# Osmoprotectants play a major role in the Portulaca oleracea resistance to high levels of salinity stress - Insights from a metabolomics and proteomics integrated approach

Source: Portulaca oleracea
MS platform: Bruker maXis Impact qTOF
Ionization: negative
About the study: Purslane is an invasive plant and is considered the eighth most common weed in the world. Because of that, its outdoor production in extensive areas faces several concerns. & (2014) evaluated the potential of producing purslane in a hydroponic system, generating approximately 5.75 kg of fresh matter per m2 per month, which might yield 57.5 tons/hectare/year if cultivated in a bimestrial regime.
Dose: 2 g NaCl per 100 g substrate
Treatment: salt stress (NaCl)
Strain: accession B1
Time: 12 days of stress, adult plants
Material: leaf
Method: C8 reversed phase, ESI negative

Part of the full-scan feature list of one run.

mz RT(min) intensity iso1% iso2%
588.9 0.08 3.6e4 - -
997.3 0.09 1.4e3 - -
265.1 0.09 7.1e2 - -
113.0 0.09 8.5e4 1 -
249.0 0.09 7.6e4 3 1
384.9 0.09 6.3e4 4 -
758.9 0.09 2.7e3 - -
207.0 0.09 2.3e3 - -
895.3 0.09 2.0e3 - -
793.4 0.09 1.2e3 - -
316.9 0.10 9.6e4 4 1
452.9 0.10 6.0e4 5 2
520.9 0.10 4.5e4 6 -
724.9 0.10 2.1e4 11 4
181.0 0.10 2.0e4 - -
792.9 0.10 2.0e4 10 6
928.8 0.10 9.2e3 14 -
996.8 0.10 6.6e3 17 -
826.9 0.10 5.7e3 16 -
962.8 0.10 4.4e3 18 -
929.3 0.10 1.6e3 - -
963.3 0.10 1.4e3 - -
588.9 0.10 3.9e4 6 3
656.9 0.10 2.2e4 8 -
827.4 0.10 1.8e3 - -
861.3 0.10 1.8e3 - -
759.4 0.10 9.3e2 - -
860.8 0.11 1.5e4 12 -
894.8 0.11 6.4e3 17 -
793.4 0.11 1.2e3 - -
97.0 0.15 9.9e2 - -
235.9 0.17 6.5e2 - -
235.9 0.71 1.9e3 - -
614.9 0.72 2.1e3 - -
618.9 0.73 1.6e3 - -
616.9 0.74 4.6e3 - -
730.9 0.74 1.5e3 68 -
728.9 0.74 1.2e3 - -
845.9 0.74 1.2e3 - -
732.9 0.74 9.0e2 - -
273.0 0.75 7.2e4 23 24
500.9 0.75 2.0e4 52 -
502.9 0.75 1.2e4 40 22
131.0 0.75 3.7e3 15 -
615.9 0.75 3.3e3 - -
844.9 0.75 1.2e3 - -
843.9 0.75 9.7e2 - -
958.8 0.75 7.6e2 96 -
159.0 0.75 1.9e4 12 12
386.9 0.75 1.9e4 42 -
388.9 0.75 8.9e3 23 13
614.9 0.75 4.1e3 - -
729.9 0.75 1.1e3 - -
115.0 0.76 8.8e3 15 18
617.9 0.76 2.1e3 - -
277.0 0.76 1.3e3 - -
846.9 0.76 7.8e2 - -
619.9 0.76 6.0e2 - -
505.9 0.76 7.6e2 - -
235.9 0.79 9.9e2 - -
242.9 0.81 2.6e3 - -
394.9 0.81 1.2e3 - -
227.0 0.81 1.0e3 - -
412.9 0.81 8.4e2 - -
410.9 0.81 2.6e3 - -
326.9 0.81 2.5e3 - -
196.9 0.82 1.8e3 - -
516.8 0.82 7.2e2 - -
113.0 0.83 5.6e3 - -
280.9 0.83 4.9e3 - -
364.9 0.83 4.8e3 - -
382.8 0.83 2.5e3 - -
298.9 0.83 2.2e3 - -
366.9 0.83 1.3e3 - -
348.9 0.83 1.2e3 - -
700.7 0.83 1.1e3 - -
718.7 0.83 9.6e2 - -
618.8 0.83 8.9e2 - -
380.8 0.83 9.1e3 - -
464.8 0.83 5.2e3 - -
532.8 0.83 2.9e3 - -
212.9 0.83 2.6e3 - -
632.7 0.83 2.1e3 - -
466.8 0.83 1.8e3 - -
716.7 0.83 1.2e3 - -
264.9 0.83 1.1e3 - -
534.8 0.83 9.0e2 - -
282.9 0.83 8.5e2 - -
450.8 0.83 8.3e2 - -
802.7 0.83 7.6e2 - -
129.0 0.84 2.0e4 - -
296.9 0.84 1.2e4 - -
548.8 0.84 3.5e3 - -
448.8 0.84 3.2e3 - -
634.7 0.84 1.5e3 - -
550.8 0.84 1.4e3 - -
432.9 0.84 8.2e2 - -
800.7 0.84 8.2e2 - -
616.8 0.85 1.7e3 - -
207.0 0.86 6.5e2 - -
